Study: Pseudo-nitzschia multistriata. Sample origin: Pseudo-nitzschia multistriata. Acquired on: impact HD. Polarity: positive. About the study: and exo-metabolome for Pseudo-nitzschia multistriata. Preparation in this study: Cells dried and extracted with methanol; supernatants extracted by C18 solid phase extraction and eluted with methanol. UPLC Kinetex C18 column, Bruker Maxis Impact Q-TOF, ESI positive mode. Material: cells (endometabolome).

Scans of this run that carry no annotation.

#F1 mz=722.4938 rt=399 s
strong (>30%): 495.2620 496.2657 551.3253 552.3299 607.3909 663.4551 685.4371
medium (5-30%): 439.1983 497.2711 553.3337 608.3940 609.3985 664.4583 686.4402

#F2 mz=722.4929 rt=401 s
strong (>30%): 495.2632 551.3275 552.3287 607.3903 663.4529 685.4365
medium (5-30%): 439.1970 496.2669 553.3290 608.3958 609.3947 664.4548 665.4606 686.4440

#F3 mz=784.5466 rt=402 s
strong (>30%): 122.0655 557.4144
medium (5-30%): 123.0693 124.0565 181.1026 192.9642 194.9808 347.2045 495.2644 496.2654 551.3242 558.4175 607.3935 663.4539

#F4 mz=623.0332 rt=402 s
strong (>30%): 540.0075 558.0193 623.0313
medium (5-30%): 269.9210 393.9587 395.9653 413.9658 415.9654 435.9727 455.9811 475.9904 477.9844 495.9900 541.0095

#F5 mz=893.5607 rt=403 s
strong (>30%): 539.2382 540.2407
medium (5-30%): 541.2515 615.2603 616.2678 893.5643
weak (<5%): 542.2245

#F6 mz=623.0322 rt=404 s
strong (>30%): 477.9860 540.0034 623.0337
medium (5-30%): 204.9560 289.9257 331.9411 333.9371 351.9496 393.9618 415.9601 455.9801 475.9857 541.0081 558.0143

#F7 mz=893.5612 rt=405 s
strong (>30%): 539.2412 540.2427
medium (5-30%): 541.2423 614.2621 615.2545 616.2626 893.5659
weak (<5%): 538.2332 545.2757 583.2330

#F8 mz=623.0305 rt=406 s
strong (>30%): 477.9845 540.0038 623.0295
medium (5-30%): 289.9264 311.9356 331.9427 351.9527 393.9608 415.9666 455.9810 475.9887 541.0063 558.0157 621.4074

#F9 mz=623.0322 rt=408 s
strong (>30%): 477.9856 540.0047 623.0321
medium (5-30%): 245.9201 289.9290 331.9420 351.9503 393.9653 413.9721 415.9649 455.9795 475.9889 541.0085 558.0148

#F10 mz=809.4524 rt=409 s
strong (>30%): 583.4325 584.4332
medium (5-30%): 184.0507 313.2676 325.2215 351.2453 578.2128 580.2693 581.4130 585.4409 806.4283 807.4413 809.4508
weak (<5%): 551.2410

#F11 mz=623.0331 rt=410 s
strong (>30%): 477.9872 540.0027 623.0338
medium (5-30%): 290.9136 331.9439 351.9479 393.9644 413.9740 415.9625 455.9833 457.9726 475.9912 541.0043 558.0167

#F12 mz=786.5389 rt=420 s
strong (>30%): 122.0654 124.0563 194.9796 559.4318 560.4340
medium (5-30%): 123.0703 125.0594 325.2271 495.2547 551.3209 557.4172 607.3887 617.4536 663.4601

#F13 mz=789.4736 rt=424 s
strong (>30%): 194.9802
medium (5-30%): 122.0655 124.0558 439.2005 495.2551 496.2628 551.3199 559.4300 560.4420 607.3876 608.3914 617.4485 619.4696 789.4723

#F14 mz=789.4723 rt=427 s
strong (>30%): 194.9808 495.2619
medium (5-30%): 124.0557 127.0936 192.9683 551.3226 552.3459 559.4309 560.4324 595.4756 607.3926 617.4578 618.4614 789.4620

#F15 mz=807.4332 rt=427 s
strong (>30%): 184.0495 585.4525 807.4371
medium (5-30%): 145.0745 309.2310 351.2367 375.2370 555.2202 579.2184 583.4313 584.4338 586.4534 805.4162 805.5391

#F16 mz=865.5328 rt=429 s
strong (>30%): 533.2488 592.2654 593.2723 594.2783 865.5259
medium (5-30%): 251.1128 534.2604 595.2791 636.4612 863.4998

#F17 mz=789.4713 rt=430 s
strong (>30%): 194.9815
medium (5-30%): 122.0712 124.0555 127.0942 192.9663 495.2628 551.3239 560.4329 596.4736 607.3921 617.4553 618.4566 663.4577 789.4617

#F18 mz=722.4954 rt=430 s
strong (>30%): 495.2624 551.3265 552.3302 607.3920 608.3943 663.4551 685.4388
medium (5-30%): 439.1976 496.2650 549.4824 553.3365 609.4042 664.4609 686.4394

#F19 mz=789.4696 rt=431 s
strong (>30%): 194.9802
medium (5-30%): 124.0561 495.2633 496.2655 551.3204 559.4301 560.4376 607.3901 608.3944 617.4575 618.4548 663.4573 664.4599 789.4741

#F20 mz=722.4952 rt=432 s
strong (>30%): 495.2617 496.2656 551.3286 552.3303 607.3931 663.4539 685.4393
medium (5-30%): 439.2007 440.1991 553.3389 608.3939 609.3973 664.4557 686.4449

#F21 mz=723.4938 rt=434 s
strong (>30%): 495.2626 551.3234 552.3315 607.3939 608.3955 663.4520 685.4394
medium (5-30%): 184.0499 439.1993 440.2044 496.2664 664.4555 665.4617 686.4420

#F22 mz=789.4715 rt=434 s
strong (>30%): 194.9810
medium (5-30%): 122.0663 124.0560 551.3303 559.4239 560.4305 595.4664 597.4772 607.3925 608.3962 617.4503 663.4569 664.4579 789.4776

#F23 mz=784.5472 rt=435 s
strong (>30%): 122.0649 555.2211 559.4307
medium (5-30%): 123.0659 124.0546 194.9802 495.2688 551.3275 560.4332 607.3896 608.3938 617.4527 663.4560 781.4169

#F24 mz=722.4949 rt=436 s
strong (>30%): 439.1969 495.2621 496.2657 551.3278 552.3303 607.3907 608.3932 685.4376
medium (5-30%): 440.1898 547.4667 609.3930 663.4526 664.4592 686.4489

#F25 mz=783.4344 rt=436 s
strong (>30%): 122.0648 559.4313 783.4335
medium (5-30%): 124.0558 399.1925 495.2665 555.2187 556.2194 560.4347 607.3848 781.4088 781.4359
weak (<5%): 184.0500 595.4642

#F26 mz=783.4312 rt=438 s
strong (>30%): 783.4349
medium (5-30%): 118.0892 122.0648 124.0557 184.0518 495.2617 551.3214 555.2181 556.2227 559.4327 560.4392 595.4725 607.3826 781.4208

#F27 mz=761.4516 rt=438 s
strong (>30%): 535.4293 536.4366
medium (5-30%): 102.0926 184.0492 230.9704 325.2229 326.2202 495.2634 495.4419 537.4395 549.2387 551.2455 551.3195 761.4469

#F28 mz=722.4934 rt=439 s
strong (>30%): 495.2624 551.3255 552.3286 607.3904 608.3944 663.4539 685.4384
medium (5-30%): 439.2000 496.2652 553.3269 609.4030 664.4554 665.4694 686.4410

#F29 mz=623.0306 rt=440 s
strong (>30%): 477.9838 540.0024 623.0315
medium (5-30%): 289.9255 351.9460 353.9430 393.9598 413.9725 415.9659 455.9805 457.9709 475.9893 540.9999 558.0143

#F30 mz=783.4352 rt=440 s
strong (>30%): 122.0657 555.2189 783.4332
medium (5-30%): 495.2598 551.3229 553.2113 559.4286 560.4280 663.4526 781.4176
weak (<5%): 118.0889 124.0502 556.2137 607.3919

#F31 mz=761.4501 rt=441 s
strong (>30%): 535.4325 536.4323
medium (5-30%): 184.0506 325.2271 495.2589 537.4359 551.2474 761.4522
weak (<5%): 123.0123 152.0475 208.0488 463.2621 531.2233 552.2511

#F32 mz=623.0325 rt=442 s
strong (>30%): 393.9620 455.9825 477.9813 540.0031 558.0125 623.0326
medium (5-30%): 290.9141 331.9421 413.9698 415.9659 457.9760 475.9915 478.9872 541.0031

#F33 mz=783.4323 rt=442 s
strong (>30%): 783.4343
medium (5-30%): 122.0641 124.0559 495.2647 551.3182 555.2214 556.2368 607.3927 781.4362
weak (<5%): 123.0691 184.0497 557.2075 559.4348 561.4454

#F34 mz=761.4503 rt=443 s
strong (>30%): 535.4305
medium (5-30%): 102.0918 285.2261 325.2224 536.4352 551.2467 551.3305 761.4481
weak (<5%): 230.1240 248.9833 326.2256 453.2748 537.4294 663.4487

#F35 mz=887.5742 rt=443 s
strong (>30%): 887.5737
medium (5-30%): 609.2610 827.5460
weak (<5%): 221.0963 591.2699 593.2778 608.2369 611.2783 661.4745 828.5593 885.4745

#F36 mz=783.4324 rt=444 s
strong (>30%): 555.2181 783.4323
medium (5-30%): 122.0650 551.3166 556.2191 559.4313 607.3911 781.4179
weak (<5%): 124.0554 184.0491 329.0187 553.1998 561.4471 608.3955

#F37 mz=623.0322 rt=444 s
strong (>30%): 477.9866 540.0001 558.0162 623.0282
medium (5-30%): 274.9184 331.9435 351.9481 353.9439 393.9653 413.9689 415.9627 455.9791 475.9876 541.0034

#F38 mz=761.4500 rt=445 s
strong (>30%): 535.4293 536.4355
medium (5-30%): 102.0936 184.0496 285.2254 325.2240 537.4474 551.2495 761.4532
weak (<5%): 194.9797 286.2338 307.2128 326.2333 577.4443

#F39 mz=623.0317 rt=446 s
strong (>30%): 477.9824 540.0027 558.0148 623.0325
medium (5-30%): 247.9144 287.9306 331.9447 351.9470 393.9642 413.9688 415.9687 455.9792 475.9903 541.0067

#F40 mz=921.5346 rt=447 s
strong (>30%): 625.2213 626.2237 627.2230 643.2314
medium (5-30%): 580.2606 639.2819 640.2783 642.2184 644.2354 645.2271 646.2327 918.5875 919.5870 921.5452

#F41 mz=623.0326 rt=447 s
strong (>30%): 477.9898 540.0025 558.0161 623.0307
medium (5-30%): 269.9209 309.9386 331.9428 351.9446 393.9624 413.9687 415.9630 455.9815 475.9910 541.0090

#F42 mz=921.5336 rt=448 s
strong (>30%): 625.2227 626.2250 627.2200 643.2311
medium (5-30%): 583.2060 593.1982 628.2277 639.2773 640.2772 642.2178 644.2386 645.2344 646.2292 918.5880

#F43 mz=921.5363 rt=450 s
strong (>30%): 625.2199 626.2216 627.2190 643.2311
medium (5-30%): 579.2662 628.2178 639.2726 640.2829 642.2208 644.2298 645.2298 903.5241 918.5903 919.5880

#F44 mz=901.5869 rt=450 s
strong (>30%): 591.2598 592.2584 623.2861 870.5700
medium (5-30%): 531.2402 559.2269 563.2608 593.2490 622.2823 624.2891 626.2845 869.5623 871.5703 901.5920

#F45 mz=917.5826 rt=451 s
strong (>30%): 625.2211 639.2828 643.2306 917.5870
medium (5-30%): 552.2702 565.2368 579.2557 580.2623 583.2091 626.2221 627.2242 640.2842 642.2227 858.5744

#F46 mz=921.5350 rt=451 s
strong (>30%): 625.2194 626.2264 627.2199 643.2343
medium (5-30%): 579.2573 593.1907 628.2275 639.2798 640.2880 642.2233 644.2313 645.2263 918.5825 919.5778

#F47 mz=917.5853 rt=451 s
strong (>30%): 579.2565 625.2216 639.2818 643.2323 917.5842
medium (5-30%): 565.2435 580.2611 626.2230 627.2155 640.2885 642.2252 644.2311 858.5629 903.5244

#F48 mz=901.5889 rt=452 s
strong (>30%): 591.2604 623.2889 870.5764 901.5906
medium (5-30%): 531.2420 559.2344 563.2640 592.2620 593.2661 622.3005 624.2902 625.2680 869.5651 871.5675

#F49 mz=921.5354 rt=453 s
strong (>30%): 625.2219 626.2239 627.2193 643.2330
medium (5-30%): 580.2646 593.1934 628.2219 639.2869 640.2836 642.2264 644.2271 645.2285 903.5212 918.5884

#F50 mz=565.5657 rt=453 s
strong (>30%): 282.2647 310.2978
medium (5-30%): 281.2790 283.2700 299.2940 309.3134 311.3005 327.3250
weak (<5%): 284.2671 312.3046 565.5598

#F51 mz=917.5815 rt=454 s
strong (>30%): 625.2227 626.2224 639.2821 643.2286 917.5850
medium (5-30%): 565.2413 579.2613 580.2628 593.1937 607.2632 627.2196 640.2877 644.2266 903.5263

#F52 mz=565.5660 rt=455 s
strong (>30%): 282.2644 310.2966
medium (5-30%): 281.2832 283.2686 299.2917 309.3147 311.3032 327.3267
weak (<5%): 137.0287 300.2908 312.3047 328.3264

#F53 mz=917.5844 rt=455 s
strong (>30%): 625.2206 639.2805
medium (5-30%): 565.2405 579.2598 580.2614 593.1946 607.2538 626.2230 640.2829 642.2233 643.2319 644.2310 903.5232 917.5880

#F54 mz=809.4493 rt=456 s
strong (>30%): 809.4478
medium (5-30%): 184.0491 555.2211 581.2326 587.4630 807.4312
weak (<5%): 198.9539 286.2326 353.2563 549.4711 581.4170 582.2381 583.4303 585.4467

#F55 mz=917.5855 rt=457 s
strong (>30%): 625.2207 639.2798 643.2314
medium (5-30%): 565.2460 579.2602 580.2623 593.1979 626.2229 627.2194 640.2883 642.2208 644.2333 903.5244 917.5823

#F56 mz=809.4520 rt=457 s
strong (>30%): 809.4511
medium (5-30%): 553.2054 555.2183 581.2441 582.2386 583.4382 585.4347 587.4644 807.4328
weak (<5%): 149.0589 184.0481 211.0803 237.0931 329.0156

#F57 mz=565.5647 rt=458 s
strong (>30%): 282.2642 299.2923 310.2996
medium (5-30%): 123.0106 123.0879 135.0507 179.0804 281.2801 283.2695 309.3146 311.3005 319.1900 327.3217 328.3277

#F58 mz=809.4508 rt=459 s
strong (>30%): 809.4503
medium (5-30%): 555.2109 581.2408 586.4555 587.4637 807.4369
weak (<5%): 270.9663 273.1610 582.2385 583.4341 585.4379

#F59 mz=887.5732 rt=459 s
strong (>30%): 515.2387 575.2639 576.2684
medium (5-30%): 460.2173 473.2287 487.2476 516.2390 547.2740 577.2723 593.2595 870.5636 885.5728 887.5754
weak (<5%): 871.5602

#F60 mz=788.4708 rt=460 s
strong (>30%): 561.4483
medium (5-30%): 122.0642 124.0569 194.9807 325.2240 351.2339 495.2544 496.2677 551.3269 562.4496 563.4551 607.3910 663.4573 785.4466

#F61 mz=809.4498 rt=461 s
strong (>30%): 809.4493
medium (5-30%): 329.0085 555.2180 556.2157 581.2338 582.2438 585.4569 587.4670 807.4370
weak (<5%): 351.2111 351.2455 583.4167

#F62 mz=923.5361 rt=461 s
strong (>30%): 625.2206 626.2251 627.2203 643.2341
medium (5-30%): 565.2000 583.2059 593.1896 628.2248 642.2259 644.2344 645.2285 646.2357 903.5185 919.5966

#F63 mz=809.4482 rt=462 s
strong (>30%): 809.4522
medium (5-30%): 184.0490 555.2171 556.2156 581.2305 582.2346 583.2315 587.4730 807.4377
weak (<5%): 557.2231 579.2193 583.4250 585.4522 586.4476

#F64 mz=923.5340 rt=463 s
strong (>30%): 625.2202 626.2280 627.2229 643.2310
medium (5-30%): 583.2133 595.1940 628.2195 640.2812 642.2220 644.2371 645.2303 646.2305 921.5388 923.5327

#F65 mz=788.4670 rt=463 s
strong (>30%): 124.0567 561.4466 562.4520
medium (5-30%): 122.0659 194.9832 325.2239 351.2398 495.2599 551.2535 551.3293 607.3849 608.3975 663.4566 785.4394

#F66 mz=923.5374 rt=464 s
strong (>30%): 625.2202 626.2220 627.2231 643.2327 644.2341 645.2321
medium (5-30%): 582.2047 583.2110 584.2180 628.2238 642.2246 646.2407 919.5897 921.5392

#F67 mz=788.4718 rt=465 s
strong (>30%): 561.4464 562.4502
medium (5-30%): 124.0577 194.9794 325.2237 495.2646 551.3267 552.3279 563.4482 577.2649 607.3893 663.4495 785.4423 788.4755

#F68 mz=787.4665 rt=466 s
strong (>30%): 561.4481
medium (5-30%): 122.0653 124.0570 194.9807 351.2389 495.2620 551.3259 556.2239 562.4532 607.3879 663.4606 783.4404 784.4385 787.4685

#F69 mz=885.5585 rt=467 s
strong (>30%): 885.5553
medium (5-30%): 826.5369
weak (<5%): 883.4504

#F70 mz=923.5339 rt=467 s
strong (>30%): 625.2205 643.2325 644.2328 645.2305
medium (5-30%): 583.2081 584.2068 593.1975 626.2240 627.2247 628.2249 642.2236 646.2343 921.5377 923.5315

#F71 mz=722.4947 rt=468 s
strong (>30%): 495.2622 551.3275 607.3906 663.4565
medium (5-30%): 439.1978 496.2695 552.3292 608.3956 664.4546 685.4370
weak (<5%): 497.2631 553.3319 609.3951 665.4621

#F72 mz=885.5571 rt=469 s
strong (>30%): 885.5588
medium (5-30%): 462.2282 471.2292 611.2477 825.5329 882.4893
weak (<5%): 122.0605 237.0912 575.2657 584.2568 657.4448

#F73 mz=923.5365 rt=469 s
strong (>30%): 625.2224 643.2312 644.2323 645.2330
medium (5-30%): 583.2089 585.2098 593.1965 626.2247 627.2227 628.2191 642.2216 646.2322 921.5315 923.5267

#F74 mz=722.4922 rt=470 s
strong (>30%): 495.2622 496.2670 551.3264 607.3899 663.4573
medium (5-30%): 439.1935 497.2687 552.3299 608.3876 664.4641 685.4336
weak (<5%): 440.2036 609.4131 665.4634

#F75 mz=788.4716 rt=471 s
strong (>30%): 561.4460 562.4499
medium (5-30%): 122.0677 124.0560 194.9798 325.2255 351.2418 495.2587 551.3286 563.4557 607.3894 663.4625 664.4594 785.4364

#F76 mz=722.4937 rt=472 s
strong (>30%): 495.2626 496.2648 551.3269 552.3298 607.3934 663.4565
medium (5-30%): 439.1961 440.2012 553.3279 608.3934 609.4048 664.4622 685.4373 686.4396

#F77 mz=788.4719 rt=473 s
strong (>30%): 561.4481 562.4507
medium (5-30%): 122.0651 124.0554 194.9817 325.2209 351.2365 495.2585 551.2506 551.3267 607.3867 608.3940 663.4591 785.4315

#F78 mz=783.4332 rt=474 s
strong (>30%): 122.0658 555.2162 561.4493 783.4370
medium (5-30%): 123.0696 124.0562 184.0502 325.2212 551.3245 552.3270 556.2244 562.4514 607.3906 663.4469

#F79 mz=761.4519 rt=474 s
strong (>30%): 535.4318 536.4322
medium (5-30%): 184.0462 325.2205 551.2480 607.3901 761.4628
weak (<5%): 102.0944 194.9892 230.9784 535.3422 551.3236 552.2562

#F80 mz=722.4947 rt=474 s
strong (>30%): 495.2637 551.3254 552.3309 607.3904 663.4556
medium (5-30%): 439.2046 496.2688 553.3399 608.3961 664.4637 685.4380
weak (<5%): 497.2693 609.3892 663.3934

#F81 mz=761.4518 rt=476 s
strong (>30%): 535.4306 536.4355
medium (5-30%): 102.0935 230.9752 325.2222 326.2301 551.2545 551.3148 552.2507 761.4550
weak (<5%): 184.0481 285.2271 495.2623 533.2429

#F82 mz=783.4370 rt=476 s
strong (>30%): 561.4470 783.4363
medium (5-30%): 118.0909 122.0646 123.0637 124.0568 325.2250 495.2563 496.2760 551.3286 555.2179 556.2177 607.3912 663.4618

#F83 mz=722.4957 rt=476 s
strong (>30%): 495.2626 551.3262 552.3284 607.3924 663.4560
medium (5-30%): 439.1971 496.2671 608.3972 609.3968 664.4557 685.4354
weak (<5%): 440.1982 497.2714 553.3386

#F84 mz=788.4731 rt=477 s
strong (>30%): 561.4467 562.4500
medium (5-30%): 122.0646 124.0565 194.9804 325.2241 351.2390 495.2604 551.2430 551.3294 607.3882 663.4565 664.4553 785.4409

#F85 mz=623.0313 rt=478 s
strong (>30%): 477.9861 540.0053 558.0145 623.0318
medium (5-30%): 291.9263 331.9411 351.9480 393.9602 395.9606 413.9696 415.9622 455.9803 475.9922 541.0055

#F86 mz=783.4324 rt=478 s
strong (>30%): 555.2233 561.4476 783.4318
medium (5-30%): 122.0656 124.0557 325.2249 495.2659 551.3246 556.2213 562.4492 607.3874 608.3948
weak (<5%): 270.9699 273.1620

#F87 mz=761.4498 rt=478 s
strong (>30%): 535.4314
medium (5-30%): 194.9778 325.2289 326.2249 536.4337 537.4360 551.2516 607.3948 761.4464
weak (<5%): 102.0933 181.0575 230.9704 248.9869 495.2591

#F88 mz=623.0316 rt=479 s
strong (>30%): 477.9854 540.0033 623.0319
medium (5-30%): 331.9446 351.9536 353.9481 393.9627 413.9684 415.9641 455.9801 457.9768 475.9892 541.0052 558.0144

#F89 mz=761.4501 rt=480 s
strong (>30%): 535.4283 536.4359
medium (5-30%): 102.0934 325.2229 537.4353 551.2543 551.3191 761.4484
weak (<5%): 184.0475 193.0595 194.9826 367.1382 495.2678 663.4536

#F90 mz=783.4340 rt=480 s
strong (>30%): 555.2213 561.4478 783.4341
medium (5-30%): 118.0902 122.0640 124.0558 311.2491 351.2406 495.2630 551.3237 556.2287 562.4503 607.3869 781.4195

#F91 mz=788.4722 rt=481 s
strong (>30%): 194.9801 561.4479 562.4490
medium (5-30%): 122.0662 124.0564 325.2234 351.2384 495.2610 551.3243 607.3907 608.3939 663.4481 785.4332 788.4689
